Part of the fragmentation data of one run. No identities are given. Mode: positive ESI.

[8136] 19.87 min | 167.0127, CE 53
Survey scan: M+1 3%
MZ	Relative intensity (%)
67.155	40
76.896	40
82.381	42
84.843	47
97.390	46
121.084	100
146.895	42
153.249	51

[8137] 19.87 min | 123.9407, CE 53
MZ	Relative intensity (%)
59.068	23
76.100	25
77.091	100
82.021	25

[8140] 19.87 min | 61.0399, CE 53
MZ	Relative intensity (%)
51.752	14
56.999	17
61.040	100

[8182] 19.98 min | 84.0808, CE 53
MZ	Relative intensity (%)
56.050	55
84.081	100

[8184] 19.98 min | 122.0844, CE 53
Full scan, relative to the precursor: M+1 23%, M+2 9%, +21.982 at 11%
MZ	Relative intensity (%)
61.820	19
72.761	24
77.091	100
109.093	26

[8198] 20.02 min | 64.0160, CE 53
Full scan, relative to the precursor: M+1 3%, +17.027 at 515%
MZ	Relative intensity (%)
55.875	53
56.364	59
64.018	100

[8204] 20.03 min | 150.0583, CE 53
MZ	Relative intensity (%)
56.050	100
61.011	77
93.057	35
104.053	47
128.065	26
133.031	39
139.886	26

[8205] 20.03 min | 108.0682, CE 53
MZ	Relative intensity (%)
54.305	95
62.173	100
101.974	99

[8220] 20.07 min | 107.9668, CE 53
MZ	Relative intensity (%)
63.000	100
79.106	46

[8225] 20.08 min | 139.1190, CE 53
MZ	Relative intensity (%)
51.596	26
65.356	28
86.272	32
87.391	38
92.111	100
103.554	32
105.747	32
110.374	32
121.040	38
133.693	46

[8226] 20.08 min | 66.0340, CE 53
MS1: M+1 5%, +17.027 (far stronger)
MZ	Relative intensity (%)
55.849	4
59.010	4
66.034	100

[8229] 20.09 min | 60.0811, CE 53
MZ	Relative intensity (%)
60.045	7
60.056	3
60.081	100

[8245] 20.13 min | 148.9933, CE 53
MZ	Relative intensity (%)
54.574	62
58.266	67
81.852	86
87.542	74
103.136	77
107.967	100

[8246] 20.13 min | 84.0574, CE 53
MZ	Relative intensity (%)
56.050	100
64.049	48

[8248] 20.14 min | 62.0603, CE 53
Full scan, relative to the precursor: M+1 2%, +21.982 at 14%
MZ	Relative intensity (%)
59.930	15
62.060	100

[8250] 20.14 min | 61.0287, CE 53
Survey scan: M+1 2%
MZ	Relative intensity (%)
51.658	34
56.068	34
58.542	45
61.029	100

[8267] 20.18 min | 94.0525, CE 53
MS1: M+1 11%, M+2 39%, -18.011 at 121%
MZ	Relative intensity (%)
51.772	87
51.855	100

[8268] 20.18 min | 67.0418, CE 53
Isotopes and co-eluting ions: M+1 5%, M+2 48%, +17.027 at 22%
MZ	Relative intensity (%)
56.918	80
60.710	100

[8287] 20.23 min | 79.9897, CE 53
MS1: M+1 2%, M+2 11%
MZ	Relative intensity (%)
50.233	75
50.437	77
54.475	87
61.337	89
64.538	100
71.328	95

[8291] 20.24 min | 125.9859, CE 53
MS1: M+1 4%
MZ	Relative intensity (%)
57.961	81
81.045	81
88.979	90
93.874	82
108.045	100
117.156	87

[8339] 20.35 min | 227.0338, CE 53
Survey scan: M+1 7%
MZ	Relative intensity (%)
56.965	67
64.897	11
84.960	100
92.001	21
92.006	14
98.976	13
102.971	23
112.054	12
114.067	17
116.987	45
116.997	16
134.997	48
158.013	25
163.004	34

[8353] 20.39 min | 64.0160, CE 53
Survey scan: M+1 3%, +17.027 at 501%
MZ	Relative intensity (%)
54.122	43
58.630	48
64.019	100

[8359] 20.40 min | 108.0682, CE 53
MZ	Relative intensity (%)
51.045	56
63.000	91
92.001	100

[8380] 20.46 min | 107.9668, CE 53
MZ	Relative intensity (%)
59.090	40
63.000	100
72.093	39
97.904	48

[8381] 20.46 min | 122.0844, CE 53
MZ	Relative intensity (%)
75.076	100
92.003	4
105.070	23
122.085	20

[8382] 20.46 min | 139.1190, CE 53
MZ	Relative intensity (%)
57.047	20
73.028	22
90.053	21
92.110	100

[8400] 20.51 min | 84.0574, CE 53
MZ	Relative intensity (%)
56.050	100
78.881	56

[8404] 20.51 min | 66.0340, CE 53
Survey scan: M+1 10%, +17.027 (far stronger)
MZ	Relative intensity (%)
53.313	4
66.034	100

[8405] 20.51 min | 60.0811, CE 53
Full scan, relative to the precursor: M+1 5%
MZ	Relative intensity (%)
60.045	7
60.056	3
60.081	100

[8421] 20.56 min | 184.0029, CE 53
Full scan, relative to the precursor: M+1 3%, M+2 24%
MZ	Relative intensity (%)
56.923	64
86.053	63
86.097	78
92.001	100
154.905	68

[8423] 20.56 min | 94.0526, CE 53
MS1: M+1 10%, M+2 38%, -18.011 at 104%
MZ	Relative intensity (%)
57.618	90
65.971	86
69.640	85
85.982	100

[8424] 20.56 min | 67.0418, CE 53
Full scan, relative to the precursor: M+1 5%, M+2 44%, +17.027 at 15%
MZ	Relative intensity (%)
66.034	80
67.029	100

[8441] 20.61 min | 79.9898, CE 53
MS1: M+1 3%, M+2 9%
MZ	Relative intensity (%)
52.019	88
58.873	73
69.976	83
71.095	100
77.296	82

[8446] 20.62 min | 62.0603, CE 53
MZ	Relative intensity (%)
58.050	18
60.233	18
62.060	100

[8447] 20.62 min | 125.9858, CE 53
MZ	Relative intensity (%)
51.897	100

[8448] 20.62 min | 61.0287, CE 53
MZ	Relative intensity (%)
50.502	17
54.337	15
58.827	14
61.029	100
61.031	17

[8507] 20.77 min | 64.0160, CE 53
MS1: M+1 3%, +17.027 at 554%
MZ	Relative intensity (%)
53.164	48
56.114	62
64.018	100

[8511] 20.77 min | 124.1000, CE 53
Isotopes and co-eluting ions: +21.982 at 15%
MZ	Relative intensity (%)
56.049	41
59.041	30
77.091	100
79.967	34
83.060	41
92.000	36

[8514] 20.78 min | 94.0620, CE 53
MZ	Relative intensity (%)
52.096	81
59.255	95
65.155	74
66.792	84
72.421	100

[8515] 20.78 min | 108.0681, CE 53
MZ	Relative intensity (%)
50.750	43
53.625	39
54.682	48
63.000	100
65.578	56
77.314	50
92.002	58
104.688	55

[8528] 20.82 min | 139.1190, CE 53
MZ	Relative intensity (%)
52.841	31
56.261	40
69.272	39
85.812	41
92.110	100
121.040	39
121.533	37

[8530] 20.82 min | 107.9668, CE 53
MZ	Relative intensity (%)
50.507	40
51.647	45
63.000	100
64.227	42
69.298	40

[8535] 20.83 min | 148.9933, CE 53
MZ	Relative intensity (%)
54.743	70
57.874	65
60.763	77
65.336	68
72.628	91
92.003	100
125.138	76

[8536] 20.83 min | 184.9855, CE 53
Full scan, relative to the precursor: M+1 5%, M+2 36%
MZ	Relative intensity (%)
62.888	54
85.004	62
92.003	100
134.854	66

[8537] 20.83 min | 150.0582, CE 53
MZ	Relative intensity (%)
56.050	100
61.011	68
80.077	33
87.026	35
92.003	42
104.053	88
119.895	33
133.032	50
142.150	37

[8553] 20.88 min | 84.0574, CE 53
MZ	Relative intensity (%)
56.050	100
80.066	94

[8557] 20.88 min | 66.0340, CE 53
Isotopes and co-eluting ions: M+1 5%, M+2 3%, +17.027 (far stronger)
MZ	Relative intensity (%)
55.160	4
55.166	3
66.034	100

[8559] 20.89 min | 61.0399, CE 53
MZ	Relative intensity (%)
57.405	15
61.040	100

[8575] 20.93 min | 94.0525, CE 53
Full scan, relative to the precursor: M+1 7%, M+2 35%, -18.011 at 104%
MZ	Relative intensity (%)
54.460	53
58.839	55
61.244	60
67.100	61
69.864	71
73.679	72
89.348	73
91.842	65
92.004	100

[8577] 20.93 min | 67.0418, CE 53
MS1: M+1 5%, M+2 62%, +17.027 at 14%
MZ	Relative intensity (%)
53.905	100
56.439	91
63.554	100

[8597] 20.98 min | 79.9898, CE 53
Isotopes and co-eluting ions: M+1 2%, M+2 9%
MZ	Relative intensity (%)
52.474	88
60.353	91
64.999	100
73.985	84

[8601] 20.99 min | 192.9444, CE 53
MZ	Relative intensity (%)
50.765	74
58.432	75
64.223	96
104.365	89
123.470	90
185.116	100

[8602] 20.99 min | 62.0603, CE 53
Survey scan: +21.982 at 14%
MZ	Relative intensity (%)
52.092	23
54.430	19
62.060	100

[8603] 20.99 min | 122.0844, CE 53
MZ	Relative intensity (%)
75.076	100
79.054	15
96.044	13
105.070	90
122.084	20

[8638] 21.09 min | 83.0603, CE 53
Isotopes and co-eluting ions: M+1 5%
MZ	Relative intensity (%)
59.214	25
83.061	100

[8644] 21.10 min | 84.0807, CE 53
MZ	Relative intensity (%)
56.050	18
84.081	100

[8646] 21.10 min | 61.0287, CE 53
MZ	Relative intensity (%)
50.883	22
61.029	100

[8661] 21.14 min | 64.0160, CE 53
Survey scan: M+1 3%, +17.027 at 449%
MZ	Relative intensity (%)
53.638	55
60.785	62
64.019	100

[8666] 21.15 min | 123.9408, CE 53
MZ	Relative intensity (%)
50.005	20
53.963	18
59.068	30
77.091	100
95.990	20
102.106	23

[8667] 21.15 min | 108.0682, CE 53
MZ	Relative intensity (%)
63.000	100
92.003	72

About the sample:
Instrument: Thermo Q Exactive Orbitrap
Run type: blank
Dataset: Rapid modulation of gut microbiota composition by hypothalamic circuits in mice
